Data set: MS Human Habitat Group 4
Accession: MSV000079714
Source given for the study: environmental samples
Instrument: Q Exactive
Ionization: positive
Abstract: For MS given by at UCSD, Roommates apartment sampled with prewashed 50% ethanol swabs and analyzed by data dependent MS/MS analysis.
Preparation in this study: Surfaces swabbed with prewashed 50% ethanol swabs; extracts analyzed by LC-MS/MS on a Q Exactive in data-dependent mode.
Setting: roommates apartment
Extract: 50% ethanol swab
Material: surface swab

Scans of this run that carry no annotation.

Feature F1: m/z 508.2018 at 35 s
    120.0809 [985]
    121.0843 [107]
    166.0861 [999]
    167.0896 [119]

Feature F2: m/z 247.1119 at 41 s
    86.0980 [143]
    88.0408 [73]
    132.1019 [134]
    141.1019 [64]
    166.0860 [65]
    178.9999 [66]
    187.1080 [54]
    201.1233 [114]
    205.0158 [63]
    212.0914 [86]
    215.0888 [999]
    216.0921 [117]
    222.0183 [52]
    247.1142 [620]

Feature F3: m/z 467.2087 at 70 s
    140.0695 [25]
    188.0727 [60]
    305.1563 [543]
    306.1609 [96]
    467.2096 [999]

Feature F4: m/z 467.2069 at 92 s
    305.1567 [999]
    306.1604 [137]

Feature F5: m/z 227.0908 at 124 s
    81.0704 [156]
    93.0702 [170]
    95.0496 [145]
    95.0859 [172]
    99.0444 [140]
    105.0714 [135]
    107.0858 [196]
    109.0650 [156]
    121.1027 [190]
    123.0806 [243]
    140.0466 [247]
    149.0596 [137]
    149.0980 [177]
    151.0755 [142]
    155.0701 [526]
    167.0701 [999]
    167.1089 [137]
    177.0544 [241]
    181.0494 [582]
    191.1092 [190]
    209.0805 [259]
    227.0896 [663]

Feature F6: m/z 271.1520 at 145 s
    81.0704 [17]
    95.0496 [16]
    95.0859 [20]
    97.0652 [30]
    99.0443 [22]
    107.0858 [16]
    109.0651 [17]
    123.0805 [21]
    135.0803 [23]
    149.0979 [19]
    159.0803 [16]
    165.0891 [19]
    170.1562 [18]
    175.1139 [17]
    183.0828 [23]
    193.1220 [29]
    195.1007 [18]
    211.0751 [25]
    217.1219 [19]
    235.1369 [23]
    249.1207 [21]
    271.1517 [999]

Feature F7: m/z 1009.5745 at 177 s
    1009.5746 [999]

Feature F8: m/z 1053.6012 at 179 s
    1053.6005 [999]

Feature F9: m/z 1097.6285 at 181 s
    89.0610 [5]
    1097.6276 [999]

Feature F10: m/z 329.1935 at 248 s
    81.0704 [100]
    83.0860 [54]
    93.0702 [78]
    95.0859 [111]
    97.1015 [64]
    99.0808 [70]
    107.0858 [81]
    109.1026 [87]
    114.0916 [81]
    121.1012 [81]
    125.0961 [63]
    139.1116 [90]
    157.1220 [63]
    173.1192 [50]
    211.1325 [56]
    277.2156 [87]
    293.2104 [138]
    295.2256 [114]
    296.0666 [63]
    299.0548 [62]
    313.0699 [69]
    329.1934 [999]

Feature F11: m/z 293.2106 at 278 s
    79.0556 [270]
    81.0704 [576]
    83.0861 [276]
    93.0703 [510]
    95.0495 [374]
    95.0859 [668]
    99.0808 [311]
    105.0702 [361]
    107.0495 [327]
    107.0858 [546]
    109.1015 [417]
    119.0856 [402]
    121.1012 [414]
    125.0961 [308]
    133.1011 [449]
    135.0805 [268]
    135.1168 [331]
    147.1168 [317]
    149.0959 [486]
    151.1116 [598]
    275.2002 [999]
    277.2204 [500]

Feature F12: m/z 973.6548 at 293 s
    268.2628 [999]
    269.2660 [186]
    371.3258 [102]

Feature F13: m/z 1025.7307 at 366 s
    87.0445 [8]
    89.0601 [19]
    115.1119 [13]
    117.0912 [13]
    133.0857 [13]
    173.1535 [19]
    174.1567 [10]
    309.2773 [11]
    311.2931 [11]
    447.3547 [6]
    1025.7303 [999]

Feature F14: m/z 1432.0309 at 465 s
    80.9488 [19]
    89.0603 [24]
    90.9770 [188]
    133.0871 [25]
    158.9640 [173]
    207.7565 [20]
    216.9243 [80]
    218.9210 [33]
    226.9512 [282]
    311.2971 [37]
    352.8986 [29]
    593.6210 [19]
    1102.8617 [25]
    1383.7300 [26]
    1432.0250 [999]

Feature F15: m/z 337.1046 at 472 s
    136.9543 [58]
    149.0708 [559]
    150.0760 [59]
    164.9502 [105]
    200.8849 [72]
    213.1163 [165]
    228.8784 [56]
    246.8883 [132]
    248.8880 [94]
    254.1430 [56]
    272.8663 [349]
    274.8691 [164]
    290.8466 [57]
    290.8762 [355]
    292.8803 [239]
    295.1720 [60]
    296.1498 [922]
    297.1590 [94]
    308.8124 [103]
    308.8547 [71]
    314.8210 [55]
    337.1040 [999]

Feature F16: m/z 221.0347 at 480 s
    90.9771 [156]
    111.9698 [106]
    119.0493 [126]
    139.9633 [85]
    153.9821 [41]
    154.0286 [109]
    157.9735 [117]
    158.9742 [45]
    163.0410 [52]
    178.1251 [135]
    198.0183 [999]
    198.9810 [56]
    199.0244 [60]
    200.0165 [325]
    221.0344 [66]

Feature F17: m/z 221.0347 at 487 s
    90.9771 [126]
    119.0491 [75]
    154.0289 [97]
    178.1225 [91]
    198.0184 [999]
    199.0246 [58]
    200.0164 [288]
    221.0342 [90]

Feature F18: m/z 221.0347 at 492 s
    90.9770 [86]
    119.0493 [61]
    154.0286 [95]
    178.1252 [56]
    198.0184 [999]
    199.0249 [54]
    200.0197 [297]
    221.0346 [75]

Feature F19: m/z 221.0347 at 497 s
    90.9771 [90]
    119.0491 [60]
    154.0287 [86]
    178.1228 [65]
    198.0184 [999]
    199.0213 [56]
    200.0164 [319]
    221.0344 [93]

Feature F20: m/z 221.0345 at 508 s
    90.9771 [100]
    119.0495 [62]
    154.0286 [108]
    178.1251 [52]
    198.0184 [999]
    199.0222 [67]
    200.0165 [280]
    221.0341 [90]

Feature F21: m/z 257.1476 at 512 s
    89.0609 [40]
    140.0681 [999]
    141.0723 [42]
    197.8937 [103]
    217.9631 [72]
    234.9557 [92]
    253.8850 [113]
    257.1508 [81]

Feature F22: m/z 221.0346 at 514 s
    90.9771 [132]
    119.0508 [73]
    154.0286 [94]
    178.1225 [103]
    198.0184 [999]
    199.0228 [60]
    200.0165 [367]
    221.0345 [99]

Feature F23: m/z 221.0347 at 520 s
    90.9772 [136]
    119.0493 [81]
    154.0286 [99]
    163.0409 [71]
    178.1226 [95]
    198.0183 [999]
    199.0238 [51]
    200.0197 [338]
    221.0347 [78]

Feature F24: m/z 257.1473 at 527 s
    140.0681 [999]
    141.0731 [63]
    217.9612 [60]
    234.9565 [102]
    257.1508 [97]

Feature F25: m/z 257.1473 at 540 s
    140.0681 [999]
    217.9612 [54]
    234.9510 [120]
    253.8833 [60]
    257.1510 [90]
